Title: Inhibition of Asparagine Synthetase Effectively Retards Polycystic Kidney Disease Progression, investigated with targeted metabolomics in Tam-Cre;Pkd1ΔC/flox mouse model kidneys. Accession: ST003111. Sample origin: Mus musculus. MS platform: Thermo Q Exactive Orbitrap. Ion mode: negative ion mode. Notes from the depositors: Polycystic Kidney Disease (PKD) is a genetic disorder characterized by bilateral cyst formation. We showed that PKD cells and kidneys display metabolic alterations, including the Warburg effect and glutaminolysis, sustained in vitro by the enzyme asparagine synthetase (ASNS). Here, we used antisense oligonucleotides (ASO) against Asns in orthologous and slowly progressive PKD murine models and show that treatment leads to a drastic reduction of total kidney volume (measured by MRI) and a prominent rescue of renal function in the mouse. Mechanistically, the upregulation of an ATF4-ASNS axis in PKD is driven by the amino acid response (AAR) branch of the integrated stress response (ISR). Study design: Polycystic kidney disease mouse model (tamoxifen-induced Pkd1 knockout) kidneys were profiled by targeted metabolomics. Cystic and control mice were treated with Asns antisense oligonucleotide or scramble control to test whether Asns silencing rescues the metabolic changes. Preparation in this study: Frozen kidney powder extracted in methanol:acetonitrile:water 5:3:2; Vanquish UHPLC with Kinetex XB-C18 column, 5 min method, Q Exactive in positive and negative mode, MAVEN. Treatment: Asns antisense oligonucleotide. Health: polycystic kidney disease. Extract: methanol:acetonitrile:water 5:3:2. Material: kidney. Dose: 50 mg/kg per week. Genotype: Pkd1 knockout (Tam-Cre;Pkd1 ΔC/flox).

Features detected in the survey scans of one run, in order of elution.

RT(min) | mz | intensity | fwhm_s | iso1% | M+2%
2.21 | 93.612 | 1.2e5 | 1 | - | -
2.21 | 253.144 | 9.1e4 | 1 | - | -
2.21 | 677.448 | 9.0e4 | 2 | - | -
2.21 | 555.266 | 7.9e4 | 2 | - | -
2.21 | 325.257 | 7.8e4 | 3 | - | -
2.21 | 503.163 | 7.5e4 | 12 | - | -
2.21 | 311.223 | 3.6e5 | 2 | 24 | -
2.21 | 547.422 | 9.8e4 | 4 | - | -
2.21 | 387.294 | 8.6e4 | 5 | - | -
2.22 | 306.197 | 5.9e5 | 11 | 26 | -
2.22 | 225.150 | 3.4e5 | 2 | - | -
2.22 | 269.212 | 3.2e5 | 2 | 20 | -
2.22 | 450.297 | 2.6e5 | 6 | - | -
2.22 | 521.397 | 2.4e5 | 6 | - | -
2.22 | 354.203 | 2.0e5 | 5 | - | -
2.22 | 653.358 | 1.2e5 | 5 | - | -
2.22 | 389.335 | 1.2e5 | 4 | - | -
2.22 | 740.443 | 8.6e4 | 7 | - | -
2.22 | 241.217 | 6.5e4 | 6 | - | -
2.22 | 480.310 | 8.0e5 | 5 | - | -
2.22 | 315.254 | 4.8e5 | 1 | - | -
2.22 | 90.834 | 4.0e5 | 1 | - | -
2.22 | 451.291 | 3.6e5 | 12 | - | -
2.22 | 353.207 | 3.6e5 | 10 | - | -
2.22 | 419.151 | 2.3e5 | 20 | - | -
2.22 | 407.283 | 1.9e5 | 10 | - | -
2.22 | 361.278 | 1.8e5 | 5 | - | -
2.22 | 385.260 | 1.6e5 | 1 | - | -
2.22 | 892.607 | 1.5e5 | 11 | - | -
2.22 | 427.201 | 9.5e4 | 9 | - | -
2.22 | 83.050 | 8.6e4 | 2 | - | -
2.22 | 392.292 | 8.0e4 | 5 | - | -
2.22 | 663.487 | 7.9e4 | 2 | - | -
2.23 | 315.075 | 5.4e5 | 1 | - | -
2.23 | 587.472 | 3.9e5 | 1 | - | -
2.23 | 426.187 | 2.8e5 | 19 | - | -
2.23 | 563.380 | 2.5e5 | 1 | - | -
2.23 | 299.223 | 2.3e5 | 1 | - | -
2.23 | 97.328 | 2.1e5 | 4 | - | -
2.23 | 418.344 | 2.0e5 | 7 | - | -
